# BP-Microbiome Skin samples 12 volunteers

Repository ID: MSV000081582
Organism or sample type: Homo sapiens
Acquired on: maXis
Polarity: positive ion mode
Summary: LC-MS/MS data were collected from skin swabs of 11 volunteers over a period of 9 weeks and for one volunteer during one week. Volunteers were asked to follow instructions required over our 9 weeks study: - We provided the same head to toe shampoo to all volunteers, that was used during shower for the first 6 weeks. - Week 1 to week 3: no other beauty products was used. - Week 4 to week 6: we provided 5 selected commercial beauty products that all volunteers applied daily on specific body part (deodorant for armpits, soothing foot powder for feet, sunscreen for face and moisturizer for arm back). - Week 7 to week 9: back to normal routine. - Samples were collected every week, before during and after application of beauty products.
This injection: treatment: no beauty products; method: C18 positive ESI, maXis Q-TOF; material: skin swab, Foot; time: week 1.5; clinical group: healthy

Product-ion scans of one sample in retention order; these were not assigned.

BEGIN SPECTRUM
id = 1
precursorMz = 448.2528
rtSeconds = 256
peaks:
127.0786   42; 127.1145   48; 135.0040   40; 149.0585   76; 150.0626   45; 155.1088   32; 169.0999   32; 181.0882   40;
183.1015   48; 211.1124   42; 227.1269   100; 228.1317   40; 236.1672   32; 254.9769   41; 275.0807   33; 275.1367   44;
293.1291   32; 307.1523   33; 312.1722   40; 313.1284   40; 315.1085   52; 331.2210   44; 352.2242   41; 375.2580   33;
377.1898   34; 393.2587   34; 413.2241   68; 431.2453   45
END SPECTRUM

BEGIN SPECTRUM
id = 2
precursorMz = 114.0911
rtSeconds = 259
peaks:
95.0454   32; 114.0907   100
END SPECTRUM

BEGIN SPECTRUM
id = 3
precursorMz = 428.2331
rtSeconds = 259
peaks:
109.1026   84; 135.0825   76; 153.0852   61; 175.1085   70; 227.1268   59; 229.0694   66; 235.1347   59; 241.0095   64;
245.1378   85; 267.1594   57; 291.1921   57; 295.1884   73; 322.1949   49; 324.8767   59; 333.1703   70; 349.0934   43;
349.2085   55; 381.6933   53; 387.0445   45; 393.0633   100; 393.2209   46; 395.2616   43; 400.2134   73; 409.2146   59;
419.1886   39; 426.2287   58; 426.2660   68; 428.2343   72
END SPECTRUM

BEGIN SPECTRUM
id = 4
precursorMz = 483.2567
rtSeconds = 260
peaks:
95.0494   39; 112.1343   60; 115.0752   40; 151.0798   62; 151.1116   48; 155.1038   55; 163.1048   45; 168.1087   61;
179.0049   46; 183.0947   44; 191.1078   41; 191.1436   49; 205.8738   45; 243.0507   35; 265.1454   55; 271.0956   45;
271.0994   44; 271.1125   50; 289.9248   47; 337.1993   39; 345.2043   35; 373.2466   47; 429.2198   44; 435.8970   37;
440.2659   43; 465.2348   47; 481.2813   36; 483.2523   100
END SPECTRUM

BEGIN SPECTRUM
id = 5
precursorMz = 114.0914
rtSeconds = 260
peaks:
81.8781   34; 114.0901   100
END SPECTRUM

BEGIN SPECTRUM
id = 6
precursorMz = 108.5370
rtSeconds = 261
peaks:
78.7163   33; 87.0091   36; 98.5122   100; 104.7449   4
END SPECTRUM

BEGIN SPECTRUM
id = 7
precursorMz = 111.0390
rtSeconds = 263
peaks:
88.0358   50; 90.3885   24; 90.5265   72; 95.2549   12; 98.5120   89; 99.0146   16; 100.0241   29; 108.5386   100
END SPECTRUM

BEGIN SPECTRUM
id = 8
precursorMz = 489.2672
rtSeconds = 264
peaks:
89.0572   45; 102.9459   37; 126.1034   38; 167.1102   85; 179.1060   45; 187.1329   47; 187.1520   55; 234.1126   42;
245.0477   42; 249.1508   49; 279.0548   39; 283.1478   63; 293.2142   43; 299.1673   50; 303.1801   59; 309.1694   42;
317.0663   55; 375.0618   52; 397.2121   43; 436.2501   42; 452.3232   39; 453.2357   72; 455.2791   40; 469.1477   55;
469.2424   43; 469.3070   42; 471.2570   100; 472.2638   58
END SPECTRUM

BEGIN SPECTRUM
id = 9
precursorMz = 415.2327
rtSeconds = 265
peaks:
95.0493   47; 107.0812   53; 119.0717   42; 125.0929   100; 161.1305   50; 165.0529   50; 167.1037   74; 171.1041   44;
172.1041   49; 185.1178   50; 189.0878   63; 199.1439   43; 208.1363   46; 209.1183   46; 221.1182   50; 223.0914   42;
227.1269   44; 227.9816   41; 237.1795   38; 245.1410   38; 261.1113   45; 284.0717   40; 334.1399   50; 381.2081   46;
385.1461   50; 397.2205   44; 397.2482   39; 415.2278   80
END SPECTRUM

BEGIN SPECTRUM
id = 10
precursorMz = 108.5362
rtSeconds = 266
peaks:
86.0014   68; 87.0062   100; 90.9488   43; 107.0216   61
END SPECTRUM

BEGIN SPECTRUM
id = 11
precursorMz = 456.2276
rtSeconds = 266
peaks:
100.9167   14; 101.0626   14; 107.0442   14; 110.1016   10; 189.1562   14; 195.0997   18; 197.1348   15; 199.0373   13;
203.1475   12; 209.1125   12; 239.1265   100; 240.1314   34; 242.7595   16; 254.1902   13; 255.1293   13; 261.1113   16;
272.1278   10; 277.1552   14; 291.1074   11; 298.8131   10; 305.0932   12; 357.2489   10; 358.0722   18; 382.9723   12;
401.1924   15; 418.2693   11; 437.3177   20; 454.2446   14
END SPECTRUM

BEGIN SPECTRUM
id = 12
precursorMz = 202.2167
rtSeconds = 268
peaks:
80.9526   36; 83.0190   24; 107.0874   16; 113.0477   28; 155.0618   23; 167.1076   31; 170.9768   7; 180.0251   30;
184.2048   28; 187.1438   30; 202.2174   100
END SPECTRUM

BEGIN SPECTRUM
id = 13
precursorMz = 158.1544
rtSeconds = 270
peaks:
90.9791   22; 97.9689   11; 102.0964   21; 141.9585   20; 158.1555   100
END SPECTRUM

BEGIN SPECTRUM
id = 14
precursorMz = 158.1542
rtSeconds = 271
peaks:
82.3952   27; 90.9791   51; 158.1568   100
END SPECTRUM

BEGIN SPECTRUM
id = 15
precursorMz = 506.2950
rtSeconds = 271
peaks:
95.0512   39; 109.0589   41; 118.0780   36; 142.0319   39; 181.1202   36; 189.1123   36; 191.1160   28; 207.1049   48;
213.1390   44; 227.1272   100; 228.1376   33; 233.1553   32; 234.1489   35; 246.1379   38; 283.1688   45; 299.0811   32;
317.2362   37; 353.1461   28; 369.2285   32; 381.8797   45; 383.0616   41; 391.1028   41; 453.1942   28; 459.1427   39;
461.9969   31; 471.2542   45; 487.2789   30; 492.3209   39
END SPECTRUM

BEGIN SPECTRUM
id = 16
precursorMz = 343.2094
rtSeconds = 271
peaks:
109.0672   25; 109.0984   24; 133.1027   31; 137.0908   23; 159.1130   24; 168.1086   25; 170.1303   22; 177.1266   33;
189.1123   24; 193.1248   17; 208.1104   30; 211.1335   42; 213.0432   21; 218.1249   26; 249.1223   17; 252.9303   18;
261.1112   32; 267.1918   20; 275.1959   19; 278.0029   18; 282.1215   23; 289.1298   16; 311.1157   19; 319.9400   30;
326.2002   17; 341.2377   19; 341.2817   22; 343.2119   100
END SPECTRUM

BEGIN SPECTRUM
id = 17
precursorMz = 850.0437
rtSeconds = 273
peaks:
97.0639   30; 140.0675   31; 189.0850   42; 204.1318   35; 245.1565   31; 254.9704   33; 257.1814   44; 263.9393   37;
288.9135   37; 320.1464   35; 357.1392   30; 368.9727   31; 373.1121   31; 383.0694   35; 428.2647   31; 493.1594   41;
513.2166   31; 575.7151   32; 656.0082   46; 665.1950   37; 675.9811   31; 789.4473   33; 801.0462   31; 808.0010   100;
808.1117   43; 808.9989   31; 823.0085   32; 832.4053   37
END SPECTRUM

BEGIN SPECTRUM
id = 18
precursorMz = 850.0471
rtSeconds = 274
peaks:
151.0091   27; 191.0750   27; 193.9934   26; 221.1184   23; 225.1122   23; 297.0324   35; 319.0733   24; 346.8464   28;
377.1669   28; 393.2054   24; 397.1454   37; 406.0692   28; 419.1075   23; 431.2199   24; 463.2972   23; 487.0908   35;
497.1366   23; 517.1426   23; 521.2692   23; 548.9506   28; 580.3182   25; 677.9667   30; 679.2652   27; 770.1133   29;
779.7146   23; 808.0159   100; 824.8752   23; 835.2591   27
END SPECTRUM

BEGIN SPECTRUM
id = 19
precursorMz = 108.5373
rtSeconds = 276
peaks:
87.0055   50; 91.9507   50; 96.0131   45; 98.5128   100
END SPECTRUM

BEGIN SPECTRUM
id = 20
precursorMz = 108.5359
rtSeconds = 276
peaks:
86.9998   41; 93.0309   29; 96.0150   41; 96.6687   42; 97.5149   28; 98.5132   100; 100.1971   9
END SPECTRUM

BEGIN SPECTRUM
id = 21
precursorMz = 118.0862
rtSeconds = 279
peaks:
98.5148   18; 118.0871   100
END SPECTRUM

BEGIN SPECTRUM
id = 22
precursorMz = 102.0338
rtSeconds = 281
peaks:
82.8451   5; 88.0215   48; 90.5236   100; 91.5451   51; 97.0304   66; 99.5296   55
END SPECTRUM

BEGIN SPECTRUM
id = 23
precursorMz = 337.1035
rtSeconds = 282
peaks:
121.9193   4; 184.0724   24; 212.8720   39; 214.9189   14; 216.0979   24; 216.9608   41; 261.1432   23; 285.2253   24;
293.8747   20; 317.0450   31; 317.1760   24; 331.2099   33; 335.2198   43; 337.1048   100
END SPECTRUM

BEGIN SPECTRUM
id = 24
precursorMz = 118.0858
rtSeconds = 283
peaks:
105.6766   11; 118.0851   100
END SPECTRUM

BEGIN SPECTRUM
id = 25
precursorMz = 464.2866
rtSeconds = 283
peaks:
105.0391   33; 125.0452   25; 127.0741   20; 133.0638   25; 141.0693   26; 149.0804   25; 151.1116   23; 189.1113   36;
193.0869   41; 205.0389   20; 213.1130   22; 213.1478   20; 227.1299   40; 241.1430   100; 242.1466   23; 245.1410   34;
246.1479   24; 259.1595   36; 288.9170   20; 341.1011   28; 404.8121   20; 409.2560   33; 411.2365   24; 413.2834   21;
429.2505   84; 430.2397   41; 446.2931   20; 462.1722   21
END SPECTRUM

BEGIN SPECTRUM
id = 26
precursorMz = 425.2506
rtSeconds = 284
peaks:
82.0707   29; 122.0709   19; 124.0269   3; 135.0017   18; 193.0475   5; 199.0093   25; 217.0811   19; 224.1080   36;
225.0256   18; 240.2263   39; 262.9520   29; 283.1510   15; 291.9967   24; 293.1052   23; 299.1706   27; 307.0060   25;
308.1286   23; 311.1229   17; 319.1655   17; 375.2503   15; 380.0329   16; 396.9511   19; 407.2115   17; 407.2476   22;
423.2687   21; 423.3341   15; 425.2503   100
END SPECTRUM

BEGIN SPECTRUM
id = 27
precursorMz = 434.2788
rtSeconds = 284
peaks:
126.0521   71; 135.1195   81; 155.1088   47; 157.0983   51; 167.1050   53; 177.0606   56; 180.1131   75; 189.1124   67;
215.0618   57; 229.1597   43; 230.9296   49; 245.1385   58; 269.1941   61; 273.1026   70; 284.1152   53; 288.9305   85;
307.2742   52; 319.1584   58; 327.2100   46; 335.1800   63; 361.1635   44; 372.9203   47; 377.2284   42; 400.2533   100;
402.2364   48; 417.1479   57; 418.2246   54; 419.2701   65
END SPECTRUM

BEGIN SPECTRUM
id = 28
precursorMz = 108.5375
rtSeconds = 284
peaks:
86.0106   45; 90.9450   34; 98.0122   35; 98.5113   100
END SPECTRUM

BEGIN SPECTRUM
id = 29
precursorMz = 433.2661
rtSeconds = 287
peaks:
107.0873   25; 120.9839   34; 141.0645   33; 142.0911   39; 142.9906   39; 149.0585   28; 165.1422   37; 166.1272   24;
171.1042   38; 171.1275   37; 202.1060   48; 227.1285   100; 229.1385   38; 232.9337   48; 235.1508   33; 245.1429   39;
269.9708   36; 278.9816   34; 291.2701   33; 292.9519   26; 307.2671   35; 332.9017   50; 363.2380   25; 374.9536   33;
399.2415   32; 400.2253   35; 404.6919   45; 423.7062   33
END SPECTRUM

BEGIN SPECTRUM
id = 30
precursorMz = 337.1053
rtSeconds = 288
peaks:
97.1050   38; 107.0729   40; 135.0062   31; 154.0928   27; 163.0463   29; 172.0362   26; 190.1142   29; 223.1120   21;
227.0638   25; 253.1483   7; 275.1694   42; 301.9896   36; 335.1859   34; 337.1081   100
END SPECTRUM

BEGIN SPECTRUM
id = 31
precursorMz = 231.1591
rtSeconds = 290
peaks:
82.0311   14; 109.0465   22; 111.1198   15; 116.1140   15; 121.1022   31; 122.1039   19; 125.0986   21; 128.9703   19;
131.0853   25; 139.1097   23; 150.9333   23; 185.1151   24; 195.1386   20; 198.0346   18; 203.1333   26; 204.1262   21;
209.0608   16; 231.1556   100
END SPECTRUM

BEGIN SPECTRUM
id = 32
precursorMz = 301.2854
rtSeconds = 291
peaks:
80.9454   17; 126.9061   11; 141.1236   17; 162.1339   22; 182.8178   5; 204.1376   12; 209.1154   14; 217.0518   12;
239.1491   13; 240.2325   100; 241.1546   18; 241.2411   22; 242.9051   11; 242.9950   15; 247.2496   4; 248.8119   6;
283.1678   16; 285.2423   14; 286.2336   17; 301.2896   54
END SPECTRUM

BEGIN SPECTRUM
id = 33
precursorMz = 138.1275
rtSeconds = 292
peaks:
84.9575   40; 93.0673   100; 96.8936   49; 102.9693   46; 119.0240   65; 120.9796   97; 121.0977   50; 126.9621   40;
138.1261   51
END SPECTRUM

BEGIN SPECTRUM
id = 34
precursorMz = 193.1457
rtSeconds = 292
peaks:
81.9897   44; 83.0723   100; 130.9647   39; 135.1149   52; 170.9664   51; 175.1480   27
END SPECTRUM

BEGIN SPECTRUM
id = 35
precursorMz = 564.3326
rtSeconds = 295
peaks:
119.0998   44; 127.0740   47; 133.0935   42; 146.0904   46; 153.0900   51; 158.0914   42; 161.1127   45; 213.1082   100;
227.1267   43; 231.0563   47; 245.1345   42; 267.1754   44; 277.2177   42; 309.0851   66; 313.2019   41; 343.1902   42;
353.2319   41; 365.1923   54; 371.3016   53; 373.2316   44; 387.2380   61; 411.2817   50; 486.1472   44; 490.0560   46;
494.3606   42; 502.5804   56; 529.2809   57; 547.2696   48
END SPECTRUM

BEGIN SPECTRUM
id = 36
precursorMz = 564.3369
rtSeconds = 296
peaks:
120.0781   64; 133.0935   67; 176.9124   66; 178.0910   52; 199.1017   65; 217.1161   73; 217.1600   60; 245.1399   100;
291.1174   71; 312.8713   58; 327.1821   51; 359.2466   68; 363.2214   46; 387.2477   53; 401.2145   61; 415.0957   67;
432.1487   61; 457.2574   45; 463.1854   45; 465.2799   63; 472.7668   76; 499.1104   45; 507.3048   60; 512.3746   51;
527.3043   72; 547.3116   79; 562.3394   46; 564.3417   79
END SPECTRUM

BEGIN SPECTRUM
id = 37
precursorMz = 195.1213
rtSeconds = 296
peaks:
80.9507   50; 89.0608   48; 131.9744   11; 133.0981   43; 154.9627   28; 182.0819   58; 195.1227   100
END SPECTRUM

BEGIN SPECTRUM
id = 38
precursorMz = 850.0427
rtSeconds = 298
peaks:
117.0670   36; 176.0145   45; 319.1155   28; 334.8413   34; 385.0132   28; 411.9465   33; 428.1782   31; 433.9358   40;
437.2592   30; 445.2434   36; 449.2837   30; 458.0272   36; 467.1556   31; 475.2640   36; 512.7346   29; 541.9717   36;
543.9589   30; 564.5933   38; 595.1078   29; 601.8190   29; 608.3766   30; 633.3355   28; 733.2167   32; 807.9992   100;
809.0035   44; 811.4886   35; 848.4783   30; 850.0353   64
END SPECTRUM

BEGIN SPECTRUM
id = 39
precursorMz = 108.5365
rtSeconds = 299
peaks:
87.0036   100; 98.5128   69
END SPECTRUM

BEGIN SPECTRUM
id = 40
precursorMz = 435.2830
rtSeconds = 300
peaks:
109.1026   49; 118.0857   46; 121.0364   29; 139.0484   41; 167.0664   32; 173.0940   27; 180.1077   34; 220.9291   25;
239.1368   28; 260.1870   36; 287.1222   29; 288.9238   41; 315.0943   20; 323.1699   31; 333.9146   27; 345.2228   21;
347.9393   33; 348.8892   24; 367.2069   34; 367.2374   20; 368.9117   35; 384.2572   31; 392.2913   25; 399.2914   33;
403.1499   34; 417.2657   21; 418.1977   42; 435.2832   100
END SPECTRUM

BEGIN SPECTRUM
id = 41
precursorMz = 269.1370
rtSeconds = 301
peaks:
80.9490   24; 99.0799   34; 119.0825   34; 123.0437   13; 141.0882   31; 149.0998   40; 157.0809   24; 222.1156   43;
235.1327   27; 251.1770   33; 256.1114   45; 269.1361   100
END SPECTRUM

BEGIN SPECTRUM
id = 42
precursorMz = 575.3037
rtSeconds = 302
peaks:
109.1046   38; 125.0985   47; 149.1289   47; 167.0766   40; 171.1001   75; 193.1292   53; 197.1263   39; 199.1006   84;
213.1118   52; 227.1290   100; 227.1670   78; 234.2554   38; 238.1631   39; 245.1347   56; 291.0835   41; 361.1898   42;
383.2057   59; 397.2045   47; 399.2463   47; 415.2388   39; 464.7699   46; 521.3050   44; 539.2875   59; 539.8589   44;
555.3123   39; 557.2941   56; 558.2957   43; 558.3286   54
END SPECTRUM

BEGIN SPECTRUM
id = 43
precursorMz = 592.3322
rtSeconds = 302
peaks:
111.0799   33; 125.0941   34; 173.1227   33; 175.0795   27; 189.1156   38; 207.0992   31; 227.1284   100; 241.1916   27;
245.1381   36; 247.0557   27; 249.2196   31; 257.1845   27; 260.9185   28; 300.9680   28; 369.2591   27; 370.1863   32;
387.2069   57; 399.2337   37; 400.2374   27; 407.9257   30; 458.2784   30; 521.3580   36; 539.3820   28; 557.2987   59;
558.2897   36; 573.3469   28; 575.2974   28; 590.3746   30
END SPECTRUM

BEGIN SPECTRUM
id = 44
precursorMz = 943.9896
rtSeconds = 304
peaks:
193.1221   39; 238.1448   37; 258.1420   39; 303.0341   44; 305.0446   46; 313.0580   32; 349.2049   39; 362.7974   33;
373.2044   32; 462.3304   46; 574.2710   35; 581.6453   32; 586.8829   32; 613.3937   39; 627.2770   49; 637.0837   34;
639.0120   37; 685.0347   41; 686.8621   35; 707.0620   36; 717.5778   32; 731.9850   37; 853.0829   32; 867.7249   40;
874.7134   45; 882.2317   43; 895.2164   38; 943.9833   100
END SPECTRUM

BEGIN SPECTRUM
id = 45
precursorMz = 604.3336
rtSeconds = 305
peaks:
76.0130   36; 125.0964   53; 139.0765   61; 151.0725   43; 181.0480   56; 205.0987   45; 242.0878   43; 245.1877   79;
281.1442   55; 321.1788   42; 365.0045   36; 376.8887   39; 383.2446   45; 395.2024   39; 402.2124   36; 409.7669   42;
427.2904   46; 431.2775   39; 529.2512   38; 548.2100   39; 549.3929   52; 555.3616   49; 568.3552   37; 569.2916   100;
588.3093   41; 588.3671   39; 591.3412   44; 602.3658   36
END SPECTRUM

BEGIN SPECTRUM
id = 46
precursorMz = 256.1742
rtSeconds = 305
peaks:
136.1150   23; 146.9617   23; 163.0773   40; 195.0136   43; 209.1096   36; 215.0181   43; 221.1508   30; 225.1508   11;
227.1291   35; 239.1497   100; 240.1339   34
END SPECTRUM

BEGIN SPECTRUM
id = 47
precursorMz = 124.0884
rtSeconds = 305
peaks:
82.0221   39; 90.0184   41; 99.8909   47; 100.0334   100; 104.9993   39; 124.0867   34
END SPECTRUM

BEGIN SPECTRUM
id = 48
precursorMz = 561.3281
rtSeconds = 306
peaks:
91.0512   24; 107.0813   22; 121.0999   22; 125.1008   24; 149.1023   24; 155.1114   21; 171.1002   20; 175.0945   38;
175.1117   23; 230.1238   24; 245.1369   25; 355.2128   26; 356.2148   34; 369.2271   26; 373.2199   100; 383.2056   23;
397.2134   25; 402.2185   28; 422.0714   24; 485.8762   21; 518.6762   26; 525.2985   28; 526.3085   23; 526.4425   23;
535.9910   29; 543.2504   21; 544.3157   31; 561.3297   31
END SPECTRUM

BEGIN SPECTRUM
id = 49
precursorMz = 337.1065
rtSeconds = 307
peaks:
139.1164   33; 151.0750   26; 153.1345   20; 158.0741   21; 164.1424   34; 207.1223   19; 222.0741   24; 224.9362   20;
231.0052   26; 267.1270   25; 292.1905   23; 297.1385   27; 301.2235   36; 303.1622   23; 319.2117   24; 319.2899   17;
321.2038   36; 335.2565   19; 337.1053   100
END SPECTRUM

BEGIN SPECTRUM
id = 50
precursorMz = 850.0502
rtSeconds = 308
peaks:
93.0692   20; 137.0932   20; 205.1386   24; 225.9301   18; 231.0536   24; 264.1559   19; 277.1784   21; 283.1511   18;
289.0962   19; 319.9438   18; 339.9465   15; 348.9784   17; 407.2878   16; 425.2752   19; 571.1217   15; 593.3687   20;
629.0259   16; 675.9799   16; 681.2833   22; 754.6016   18; 758.0952   19; 769.0542   16; 807.9929   100; 808.9924   21;
809.0001   20; 814.4085   17; 818.3448   30; 850.0591   17
END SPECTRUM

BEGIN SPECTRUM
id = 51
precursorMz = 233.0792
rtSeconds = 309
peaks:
145.0903   31; 161.1306   38; 173.0783   14; 176.0648   41; 179.1007   36; 193.9574   32; 216.1770   39; 217.1455   41;
231.2470   64; 233.0773   100
END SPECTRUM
